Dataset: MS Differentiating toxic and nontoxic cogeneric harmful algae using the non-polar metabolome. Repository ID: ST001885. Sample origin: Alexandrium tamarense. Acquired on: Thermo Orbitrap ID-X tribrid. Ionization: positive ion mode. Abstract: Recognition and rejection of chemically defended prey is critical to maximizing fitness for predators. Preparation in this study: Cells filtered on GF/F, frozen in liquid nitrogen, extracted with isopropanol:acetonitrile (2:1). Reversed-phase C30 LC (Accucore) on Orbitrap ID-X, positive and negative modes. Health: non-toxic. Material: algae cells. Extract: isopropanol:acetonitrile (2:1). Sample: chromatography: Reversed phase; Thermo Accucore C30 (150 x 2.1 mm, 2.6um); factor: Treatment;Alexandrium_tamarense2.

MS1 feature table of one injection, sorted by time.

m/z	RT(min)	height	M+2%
964.739	6.97	2.4e6	-
946.771	6.97	1.9e6	-
873.680	6.97	1.4e6	-
886.748	6.97	1.3e6	-
1052.828	6.97	6.6e5	-
856.682	6.97	6.3e5	-
626.608	6.98	4.7e6	8
1007.789	6.98	4.1e6	-
941.663	6.98	3.1e6	20
982.750	6.98	2.4e6	-
1081.308	6.98	1.4e6	62
948.786	6.98	1.4e6	-
837.658	6.98	1.0e6	-
923.765	6.98	7.8e5	-
631.564	6.98	6.9e5	-
1030.865	6.98	6.9e5	-
1028.828	6.98	6.6e5	-
918.755	6.99	4.6e6	-
839.616	6.99	2.9e6	17
862.692	6.99	2.5e6	26
833.706	6.99	2.4e6	-
810.661	6.99	1.4e6	-
878.745	6.99	1.2e6	-
1016.849	6.99	1.2e6	-
1218.948	6.99	1.1e6	39
976.817	6.99	1.0e6	-
652.624	6.99	6.9e5	-
1002.776	6.99	6.0e5	-
822.661	7.00	2.3e6	-
963.705	7.00	8.8e5	-
938.778	7.00	7.5e5	-
852.729	7.01	1.3e6	-
1042.805	7.01	1.0e6	-
740.619	7.01	1.0e6	-
1573.967	7.01	9.4e5	45
1068.820	7.01	1.9e6	-
902.781	7.01	1.5e6	-
892.703	7.01	1.2e6	-
889.689	7.01	7.0e5	-
832.703	7.02	4.6e6	-
712.588	7.02	4.5e6	13
904.760	7.02	3.1e6	-
952.760	7.02	2.4e6	-
808.703	7.02	2.4e6	36
917.663	7.02	1.9e6	26
695.561	7.02	1.8e6	-
929.616	7.02	1.6e6	-
928.739	7.02	1.4e6	-
942.755	7.02	1.3e6	-
846.661	7.02	1.2e6	-
992.791	7.02	1.2e6	23
864.677	7.02	8.2e5	-
942.812	7.02	7.6e5	-
959.731	7.02	7.5e5	-
878.781	7.02	7.0e5	-
987.783	7.02	6.9e5	-
173.449	7.02	6.4e5	-
1003.779	7.02	5.9e5	-
858.719	7.03	4.9e6	-
954.776	7.03	4.6e6	12
996.801	7.03	4.4e6	27
970.786	7.03	4.1e6	-
910.750	7.03	3.9e6	21
915.718	7.03	3.2e6	-
940.739	7.03	2.1e6	-
891.648	7.03	1.8e6	-
936.764	7.03	1.6e6	-
928.797	7.03	1.0e6	-
734.630	7.03	7.9e5	-
1077.758	7.03	6.8e5	-
916.797	7.03	6.3e5	-
954.812	7.04	1.6e6	-
832.682	7.04	1.4e6	-
980.791	7.04	1.3e6	-
876.729	7.04	1.3e6	-
873.580	7.04	1.2e6	-
918.718	7.04	1.1e6	-
1158.818	7.04	1.0e6	-
836.734	7.04	9.3e5	-
952.797	7.04	9.3e5	-
928.760	7.04	8.6e5	-
862.749	7.04	8.1e5	-
815.675	7.04	6.9e5	-
1056.802	7.05	2.6e6	28
697.718	7.05	2.0e6	-
784.645	7.05	1.7e6	-
1070.817	7.05	1.5e6	-
990.740	7.05	1.2e6	-
711.734	7.05	1.0e6	-
1014.755	7.05	1.0e6	-
992.761	7.05	1.0e6	-
991.678	7.05	9.3e5	-
945.610	7.05	8.3e5	-
979.815	7.05	6.0e5	-
990.754	7.06	4.1e6	-
967.679	7.06	3.7e6	29
882.698	7.06	2.9e6	24
898.692	7.06	2.7e6	-
988.797	7.06	1.1e6	-
865.690	7.06	9.4e5	-
1606.153	7.06	8.8e5	59
848.677	7.07	2.5e6	-
742.635	7.07	2.3e6	-
864.707	7.07	1.3e6	-
1004.828	7.07	8.9e5	-
772.645	7.07	7.4e5	-
1124.834	7.07	6.3e5	-
906.755	7.08	4.7e6	19
1056.821	7.08	2.9e6	-
920.770	7.08	2.5e6	-
888.765	7.08	1.6e6	-
841.632	7.08	1.3e6	-
986.772	7.08	1.2e6	-
1030.806	7.08	1.1e6	-
1130.808	7.08	7.7e5	-
1400.067	7.08	6.4e5	-
1050.785	7.09	3.3e6	21
716.619	7.09	1.5e6	-
972.823	7.09	7.2e5	-
810.717	7.09	6.9e5	-
926.745	7.10	3.9e6	-
1156.328	7.10	1.4e6	51
1010.781	7.10	1.3e6	-
920.755	7.10	1.2e6	-
1155.327	7.10	1.2e6	-
862.713	7.10	1.1e6	-
868.739	7.10	1.0e6	-
960.765	7.10	1.0e6	-
946.807	7.10	6.6e5	-
972.802	7.11	4.3e6	32
859.722	7.11	2.7e6	-
893.663	7.11	2.0e6	31
760.645	7.11	1.8e6	-
917.743	7.11	1.7e6	-
990.797	7.11	9.0e5	-
932.792	7.11	7.9e5	-
966.755	7.12	4.3e6	-
967.758	7.12	4.2e6	-
909.716	7.12	1.1e6	-
696.614	7.12	1.1e6	-
994.786	7.12	8.6e5	-
881.762	7.12	8.6e5	-
810.638	7.12	7.7e5	-
854.745	7.12	3.2e6	24
642.603	7.12	2.7e6	-
950.723	7.12	1.9e6	-
930.619	7.12	7.7e5	-
1911.434	7.12	7.5e5	-
974.839	7.12	6.2e5	-
878.745	7.13	4.6e6	8
993.694	7.13	3.5e6	26
1909.428	7.13	1.2e6	-
863.674	7.13	1.1e6	-
1859.410	7.13	9.6e5	88
647.559	7.13	7.9e5	-
948.823	7.13	7.0e5	-
859.700	7.13	6.8e5	-
1016.770	7.14	3.3e6	-
684.614	7.14	2.0e6	-
921.774	7.14	1.9e6	-
976.739	7.14	1.1e6	-
668.619	7.14	8.3e5	-
1080.823	7.14	7.0e5	-
867.643	7.14	6.9e5	-
1782.369	7.14	6.7e5	80
841.690	7.14	6.7e5	-
1807.381	7.14	6.4e5	-
1000.739	7.14	6.3e5	-
1113.879	7.14	6.2e5	-
1096.852	7.15	4.3e6	-
834.719	7.15	2.2e6	-
1070.836	7.15	2.2e6	-
1018.864	7.15	1.9e6	25
748.645	7.15	1.3e6	-
1006.843	7.15	1.0e6	-
891.705	7.15	9.9e5	-
1023.805	7.15	7.2e5	-
1299.032	7.15	6.9e5	-
1341.079	7.15	6.8e5	75
948.787	7.16	4.3e6	18
936.765	7.16	4.2e6	-
933.774	7.16	3.3e6	-
849.680	7.16	2.0e6	-
1032.880	7.16	1.3e6	-
1033.803	7.16	1.3e6	-
962.781	7.16	1.2e6	-
1757.361	7.16	8.7e5	34
1729.335	7.16	8.3e5	83
890.704	7.16	8.2e5	-
1858.400	7.16	6.6e5	-
1755.350	7.16	6.4e5	-
840.687	7.16	6.0e5	-
891.647	7.17	3.5e6	-
718.635	7.17	2.8e6	17
865.632	7.17	2.5e6	-
798.661	7.17	2.1e6	21
824.677	7.17	1.9e6	-
912.765	7.17	1.5e6	-
945.610	7.17	1.5e6	-
982.750	7.17	1.1e6	-
